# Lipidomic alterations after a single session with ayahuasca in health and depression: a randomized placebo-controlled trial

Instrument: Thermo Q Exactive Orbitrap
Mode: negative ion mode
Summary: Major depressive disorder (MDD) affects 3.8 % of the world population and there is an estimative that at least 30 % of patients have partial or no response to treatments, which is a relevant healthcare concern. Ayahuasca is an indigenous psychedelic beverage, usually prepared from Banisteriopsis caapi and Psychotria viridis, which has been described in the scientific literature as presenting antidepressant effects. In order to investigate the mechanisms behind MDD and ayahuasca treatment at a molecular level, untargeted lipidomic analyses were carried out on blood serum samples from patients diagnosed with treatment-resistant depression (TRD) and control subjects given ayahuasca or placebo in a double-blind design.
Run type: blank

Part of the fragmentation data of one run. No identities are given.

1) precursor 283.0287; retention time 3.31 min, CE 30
m/z 59.0138,56 / 60.0171,1 / 61.9883,2 / 157.0354,7 / 159.0147,3 / 160.9766,1 / 174.9923,5 / 200.9453,3 / 201.0255,100 / 202.0271,24 / 202.9876,14 / 203.0230,5 / 217.0027,6 / 281.2478,7

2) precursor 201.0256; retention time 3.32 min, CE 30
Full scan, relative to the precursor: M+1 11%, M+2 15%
m/z 59.0138,100 / 60.0172,2 / 157.0356,8 / 158.0369,2 / 159.0148,4 / 160.9769,1 / 174.9927,5 / 199.1704,2 / 201.0256,18

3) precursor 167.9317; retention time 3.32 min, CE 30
m/z 61.9883,78 / 76.9701,4 / 82.9542,100 / 84.9512,10 / 94.9805,2 / 125.0971,6 / 149.0095,5 / 150.9887,2 / 153.0064,2 / 166.0508,2 / 167.9317,4

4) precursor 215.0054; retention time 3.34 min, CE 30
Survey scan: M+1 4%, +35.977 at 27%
m/z 59.0138,100 / 91.9191,1 / 132.9819,2 / 154.9473,9 / 155.9471,1 / 172.9574,1 / 174.9924,55 / 215.0088,2

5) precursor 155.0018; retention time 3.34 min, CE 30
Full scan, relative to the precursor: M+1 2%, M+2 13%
m/z 59.0138,100 / 60.0170,2 / 91.9156,1 / 94.9806,2

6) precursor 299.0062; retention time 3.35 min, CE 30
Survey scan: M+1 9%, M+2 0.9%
m/z 59.0138,47 / 60.0172,1 / 174.9923,23 / 175.9960,1 / 217.0029,100 / 218.0062,8 / 297.1531,1 / 297.2433,2

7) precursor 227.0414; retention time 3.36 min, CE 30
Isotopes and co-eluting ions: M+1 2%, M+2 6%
m/z 59.0138,100 / 60.0171,2 / 167.0202,4

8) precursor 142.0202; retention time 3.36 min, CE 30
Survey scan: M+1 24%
m/z 59.0138,100 / 60.0171,3

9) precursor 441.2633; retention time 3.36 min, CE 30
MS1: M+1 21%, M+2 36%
m/z 57.0342,2 / 59.0138,32 / 61.9884,18 / 92.8879,2 / 112.9857,4 / 174.9921,9 / 201.0257,15 / 202.0277,2 / 202.9878,13 / 203.0232,3 / 217.0031,100 / 218.0066,6 / 274.8808,5 / 292.8922,11 / 359.0139,17 / 360.0160,3 / 360.9755,5 / 361.0157,3 / 370.8685,19 / 374.9890,3 / 377.1021,2 / 439.0575,2

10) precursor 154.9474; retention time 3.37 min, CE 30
m/z 59.0138,100 / 60.0173,2 / 73.0294,1 / 94.9807,2 / 113.0608,1 / 154.9474,41

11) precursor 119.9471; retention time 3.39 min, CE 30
m/z 59.0138,25 / 61.9883,100 / 93.0346,7 / 118.0412,3 / 119.9465,2

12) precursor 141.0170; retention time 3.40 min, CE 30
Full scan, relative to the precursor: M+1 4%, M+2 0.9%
m/z 59.0138,100 / 60.0172,3

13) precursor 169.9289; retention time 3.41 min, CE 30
m/z 61.9883,100 / 63.9924,1 / 76.9699,1 / 82.9542,77 / 84.9512,73 / 89.0243,1 / 111.0818,2 / 125.0970,11 / 126.1001,1 / 127.0766,1 / 127.1129,3 / 150.9886,1 / 151.0063,1 / 153.0068,1 / 153.0914,3 / 167.9315,2 / 169.9287,3

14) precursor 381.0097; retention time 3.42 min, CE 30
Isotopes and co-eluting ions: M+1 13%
m/z 59.0138,17 / 61.9883,30 / 174.9924,11 / 194.9814,3 / 201.0255,2 / 217.0029,100 / 218.0061,5 / 220.9960,2 / 274.8810,2 / 276.9722,2 / 277.9721,1 / 278.9712,2 / 294.9831,4 / 295.9850,4 / 296.9799,5 / 297.1528,2 / 297.9813,1 / 336.9942,4 / 337.9932,3 / 338.9910,5 / 339.9946,2

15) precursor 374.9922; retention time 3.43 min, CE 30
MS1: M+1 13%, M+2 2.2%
m/z 59.0138,26 / 61.9883,11 / 82.9540,1 / 174.9924,19 / 217.0029,100 / 218.0063,8 / 226.9872,1 / 274.8805,3 / 292.8919,2 / 314.8744,3 / 374.9923,3

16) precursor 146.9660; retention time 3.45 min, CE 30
m/z 61.9883,100

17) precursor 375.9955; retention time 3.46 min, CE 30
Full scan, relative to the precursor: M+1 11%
m/z 59.0138,26 / 61.9883,8 / 82.9541,3 / 174.9924,17 / 217.0029,100 / 218.0064,8 / 219.0081,2 / 226.9869,8 / 274.8807,3 / 292.8925,2 / 314.8739,3 / 316.8724,1 / 317.0362,2

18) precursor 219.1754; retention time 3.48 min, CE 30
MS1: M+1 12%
m/z 59.0138,100 / 60.0172,12 / 61.0180,3 / 61.9883,4 / 132.9819,2 / 172.9577,1 / 174.9925,38 / 175.9959,11 / 176.9875,1 / 176.9973,2 / 178.9854,7 / 217.0030,21 / 219.1753,52

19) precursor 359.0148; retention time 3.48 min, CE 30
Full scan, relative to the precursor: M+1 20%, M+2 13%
m/z 59.0138,35 / 61.9883,6 / 157.0354,1 / 174.9924,16 / 194.9397,1 / 201.0255,23 / 202.0269,4 / 202.9873,6 / 203.0238,2 / 217.0029,100 / 218.0062,5 / 232.9255,3 / 257.7167,1 / 304.9634,1 / 359.0158,3

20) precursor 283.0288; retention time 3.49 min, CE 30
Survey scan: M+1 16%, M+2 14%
m/z 59.0138,53 / 60.0171,1 / 157.0358,5 / 159.0149,2 / 174.9925,2 / 200.9454,1 / 201.0255,100 / 202.0272,21 / 202.9873,7 / 203.0223,5 / 217.0036,3 / 281.2481,4

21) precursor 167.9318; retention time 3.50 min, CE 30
m/z 61.9883,73 / 76.9700,5 / 82.9542,100 / 84.9512,10 / 94.9807,2 / 125.0970,5 / 149.0095,4 / 150.9888,2 / 153.0066,2 / 166.0509,2 / 167.9318,4

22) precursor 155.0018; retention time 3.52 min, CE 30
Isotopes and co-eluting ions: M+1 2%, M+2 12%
m/z 59.0138,100 / 60.0172,2 / 94.9807,2 / 113.0607,1

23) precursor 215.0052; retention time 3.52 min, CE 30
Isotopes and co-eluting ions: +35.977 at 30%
m/z 59.0138,100 / 117.0700,1 / 125.0971,1 / 132.9819,2 / 148.1288,1 / 154.9475,11 / 172.9583,1 / 174.9924,57 / 215.0087,2

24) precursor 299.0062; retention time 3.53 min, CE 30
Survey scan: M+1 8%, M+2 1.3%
m/z 59.0138,51 / 60.0172,1 / 174.9924,23 / 175.9955,2 / 201.0257,1 / 217.0029,100 / 218.0063,8 / 239.0600,1 / 297.1531,2 / 297.2434,2

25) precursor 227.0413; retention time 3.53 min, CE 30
m/z 59.0138,100 / 60.0171,2 / 125.9002,1 / 167.0199,4

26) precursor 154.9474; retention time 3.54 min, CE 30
m/z 59.0138,100 / 60.0171,2 / 94.9807,3 / 113.0611,2 / 154.9473,42

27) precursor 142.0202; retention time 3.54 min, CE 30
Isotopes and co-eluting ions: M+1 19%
m/z 59.0138,100 / 60.0172,4

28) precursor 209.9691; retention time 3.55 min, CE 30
m/z 59.0136,3 / 61.9884,11 / 79.9573,2 / 92.0628,1 / 96.9601,11 / 112.0972,1 / 124.9914,100 / 125.9947,1 / 126.9872,2 / 127.0013,2 / 141.0169,1 / 154.9474,7 / 167.0200,4 / 167.1437,1 / 168.0197,1 / 172.9577,12 / 173.9566,2 / 209.9686,1

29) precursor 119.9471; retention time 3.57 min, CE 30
m/z 59.0138,24 / 61.9883,100 / 93.0346,5 / 118.0413,2 / 119.9469,3

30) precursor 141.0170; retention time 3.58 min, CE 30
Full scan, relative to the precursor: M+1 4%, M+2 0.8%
m/z 59.0138,100 / 60.0172,2

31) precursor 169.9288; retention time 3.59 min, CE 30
m/z 61.9883,100 / 63.9926,1 / 82.9542,72 / 84.9512,74 / 89.0244,1 / 111.0814,2 / 125.0971,10 / 127.0764,1 / 127.1129,2 / 150.9885,2 / 153.0065,2 / 153.0919,3 / 167.9319,2 / 169.9286,2

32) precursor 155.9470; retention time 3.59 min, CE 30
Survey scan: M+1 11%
m/z 59.0138,100 / 60.0172,1 / 94.9805,1 / 113.0609,1 / 155.9474,3

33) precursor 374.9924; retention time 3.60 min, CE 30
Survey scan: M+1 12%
m/z 59.0138,29 / 61.9883,18 / 82.9540,2 / 174.9925,18 / 217.0029,100 / 218.0064,8 / 226.9869,2 / 274.8807,5 / 275.8813,2 / 292.8907,3 / 314.8736,7 / 315.8736,1 / 332.8836,1 / 372.8666,1 / 374.9925,3

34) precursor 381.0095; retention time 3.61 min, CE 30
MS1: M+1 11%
m/z 59.0138,18 / 61.9883,37 / 82.9541,1 / 84.9513,2 / 174.9923,11 / 194.9824,1 / 201.0252,2 / 216.9805,1 / 217.0029,100 / 218.0063,8 / 254.9066,1 / 274.8827,1 / 276.9718,1 / 283.2653,1 / 294.9835,2 / 295.9837,1 / 296.9805,2 / 297.1532,3 / 299.0062,2 / 336.9941,2 / 337.9940,3 / 338.9922,3

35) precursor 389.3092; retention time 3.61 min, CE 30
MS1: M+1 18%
m/z 59.0138,100 / 60.0171,2 / 61.9884,7 / 87.0089,1 / 98.8820,1 / 141.0168,1 / 270.8702,2 / 274.8821,2 / 282.9941,1 / 288.8823,12 / 299.0251,2 / 300.0274,2 / 330.8928,20 / 370.8680,3 / 372.8672,1

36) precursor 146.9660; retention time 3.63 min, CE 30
m/z 61.9883,100 / 146.9659,1

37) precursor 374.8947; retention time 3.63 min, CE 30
m/z 59.0138,29 / 61.9883,17 / 174.9925,18 / 175.9958,1 / 217.0030,100 / 218.0064,7 / 232.9243,1 / 254.9060,1 / 274.8808,5 / 275.8810,1 / 292.8911,4 / 314.8740,7 / 315.8727,1 / 372.8655,2

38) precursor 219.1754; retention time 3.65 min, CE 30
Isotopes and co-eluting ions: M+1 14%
m/z 59.0138,100 / 60.0172,11 / 61.0180,3 / 61.9883,4 / 132.9819,3 / 154.9476,1 / 172.9576,1 / 174.9924,38 / 175.9959,11 / 176.9864,1 / 176.9972,2 / 178.9852,6 / 217.0030,20 / 219.1753,59

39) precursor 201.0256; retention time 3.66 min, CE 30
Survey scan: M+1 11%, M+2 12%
m/z 59.0138,100 / 60.0172,2 / 157.0356,9 / 158.0370,2 / 159.0150,4 / 160.9766,2 / 174.9926,3 / 199.1711,2 / 201.0255,20

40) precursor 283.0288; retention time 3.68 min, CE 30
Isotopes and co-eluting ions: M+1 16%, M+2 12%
m/z 59.0138,52 / 60.0171,2 / 157.0354,5 / 159.0147,3 / 174.9924,2 / 200.9455,2 / 201.0255,100 / 202.0270,21 / 202.9878,8 / 203.0230,4 / 217.0026,4 / 281.2485,8

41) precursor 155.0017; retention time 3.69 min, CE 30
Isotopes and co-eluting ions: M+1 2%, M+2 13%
m/z 59.0138,100 / 60.0172,2 / 94.9806,2

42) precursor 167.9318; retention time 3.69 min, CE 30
m/z 61.9883,73 / 76.9700,5 / 82.9542,100 / 84.9512,11 / 94.9804,2 / 125.0971,5 / 149.0094,4 / 150.9889,2 / 153.0069,1 / 166.0509,2 / 167.9317,4

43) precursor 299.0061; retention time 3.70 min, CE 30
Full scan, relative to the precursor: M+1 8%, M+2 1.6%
m/z 59.0138,49 / 60.0171,1 / 174.9924,24 / 175.9957,1 / 217.0029,100 / 218.0063,7 / 297.1530,3 / 297.2445,2

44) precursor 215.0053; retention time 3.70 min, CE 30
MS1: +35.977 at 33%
m/z 59.0138,100 / 91.9163,1 / 132.9815,3 / 154.9472,10 / 155.9470,1 / 174.9924,51

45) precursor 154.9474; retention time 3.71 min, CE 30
m/z 59.0138,100 / 60.0172,3 / 94.9807,1 / 95.0502,1 / 154.9474,43

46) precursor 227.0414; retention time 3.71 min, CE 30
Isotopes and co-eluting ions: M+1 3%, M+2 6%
m/z 59.0138,100 / 60.0172,2 / 125.8999,1 / 167.0202,4

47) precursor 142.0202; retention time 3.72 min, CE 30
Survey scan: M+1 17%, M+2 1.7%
m/z 59.0138,100 / 60.0172,3

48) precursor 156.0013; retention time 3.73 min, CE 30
m/z 59.0138,100 / 60.0172,3 / 94.9806,1 / 113.0609,1

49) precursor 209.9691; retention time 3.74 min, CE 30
m/z 59.0137,4 / 61.9883,11 / 96.9601,11 / 98.0192,1 / 124.9914,100 / 126.9874,2 / 127.0011,3 / 129.0559,2 / 137.0605,1 / 149.0084,1 / 154.9476,7 / 167.0200,4 / 167.1076,1 / 167.1439,2 / 172.9580,10 / 180.8241,1

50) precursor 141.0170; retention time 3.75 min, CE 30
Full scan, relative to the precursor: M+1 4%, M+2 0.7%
m/z 59.0138,100 / 60.0172,2

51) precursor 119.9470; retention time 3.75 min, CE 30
m/z 59.0138,24 / 61.9883,100 / 93.0346,5 / 118.0415,2 / 119.9469,3

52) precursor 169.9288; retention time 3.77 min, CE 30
m/z 61.9883,100 / 62.9853,1 / 76.9699,1 / 82.9542,70 / 84.9512,67 / 89.0244,2 / 111.0813,1 / 125.0971,9 / 126.1007,1 / 127.1128,2 / 150.9885,1 / 153.0918,2 / 167.9320,2 / 169.9287,2

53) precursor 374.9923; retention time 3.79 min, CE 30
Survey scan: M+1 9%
m/z 59.0138,33 / 61.9883,22 / 82.9542,3 / 87.0086,1 / 124.9910,1 / 174.9924,20 / 175.9960,1 / 217.0029,100 / 218.0065,7 / 226.9865,2 / 232.9253,2 / 274.8808,8 / 275.8810,2 / 292.8913,5 / 314.8739,8 / 315.8732,3 / 316.8708,1 / 332.8850,2 / 372.8663,2 / 374.9906,3

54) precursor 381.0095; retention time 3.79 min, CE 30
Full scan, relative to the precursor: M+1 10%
m/z 59.0138,20 / 61.9883,42 / 84.9511,2 / 174.9923,13 / 217.0030,100 / 218.0065,7 / 220.9950,1 / 274.8813,2 / 283.2647,1 / 294.9803,2 / 297.1536,3 / 299.0059,2 / 299.2615,1 / 336.9942,2 / 337.9940,1 / 338.9934,2

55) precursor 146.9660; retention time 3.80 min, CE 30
m/z 61.9883,100 / 146.9660,1

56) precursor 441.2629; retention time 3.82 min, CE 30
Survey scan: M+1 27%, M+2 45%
m/z 59.0138,53 / 61.9883,40 / 71.0334,4 / 81.9942,4 / 112.9855,14 / 164.0184,4 / 174.9922,18 / 175.8953,4 / 201.0260,22 / 202.0274,5 / 202.9878,24 / 217.0029,100 / 218.0074,7 / 274.8823,9 / 275.1901,5 / 292.8918,25 / 344.1555,4 / 359.0150,18 / 360.0159,6 / 360.9746,11 / 370.8690,48 / 437.1550,4

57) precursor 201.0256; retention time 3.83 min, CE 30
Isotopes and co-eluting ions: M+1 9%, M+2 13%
m/z 59.0138,100 / 60.0172,2 / 157.0357,8 / 158.0374,1 / 159.0147,4 / 160.9767,1 / 174.9922,4 / 199.1704,2 / 201.0255,19

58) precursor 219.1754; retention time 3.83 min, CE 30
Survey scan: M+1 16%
m/z 59.0138,100 / 60.0172,12 / 61.0182,3 / 61.9884,4 / 132.9819,2 / 154.9475,1 / 172.9584,2 / 174.9924,36 / 175.9960,11 / 176.9969,2 / 178.9853,6 / 217.0030,21 / 219.1754,81

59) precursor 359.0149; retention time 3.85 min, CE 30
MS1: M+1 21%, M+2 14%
m/z 59.0138,53 / 60.0171,1 / 61.9883,20 / 87.0085,2 / 87.0451,2 / 91.9174,1 / 112.9855,3 / 143.0714,1 / 174.9923,20 / 176.9289,2 / 192.9588,2 / 194.9256,1 / 201.0255,24 / 202.0274,5 / 202.9874,11 / 216.9806,2 / 217.0029,100 / 218.0069,8 / 232.9245,11 / 276.9423,2 / 304.9631,6 / 359.0143,2

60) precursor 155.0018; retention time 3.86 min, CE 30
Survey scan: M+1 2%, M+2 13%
m/z 59.0138,100 / 60.0171,2 / 94.9806,2 / 113.0611,1

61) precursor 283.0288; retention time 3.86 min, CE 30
m/z 59.0138,55 / 61.9882,1 / 91.9154,1 / 157.0357,5 / 159.0149,3 / 160.9775,1 / 174.9925,5 / 200.9450,2 / 201.0255,100 / 202.0271,20 / 202.9873,9 / 203.0233,5 / 217.0025,4 / 239.2022,1 / 281.0883,1 / 281.2488,10

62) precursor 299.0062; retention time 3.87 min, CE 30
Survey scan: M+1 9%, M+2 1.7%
m/z 59.0138,52 / 60.0171,1 / 174.9924,23 / 175.9961,1 / 201.0259,1 / 217.0029,100 / 217.0376,1 / 218.0062,9 / 239.0591,1 / 297.1531,3 / 297.2435,3

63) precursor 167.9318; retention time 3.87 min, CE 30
m/z 61.9883,76 / 76.9701,5 / 82.9542,100 / 84.9512,12 / 94.9807,2 / 125.0970,6 / 149.0095,5 / 150.9887,2 / 153.0070,2 / 166.0507,2 / 167.9316,3
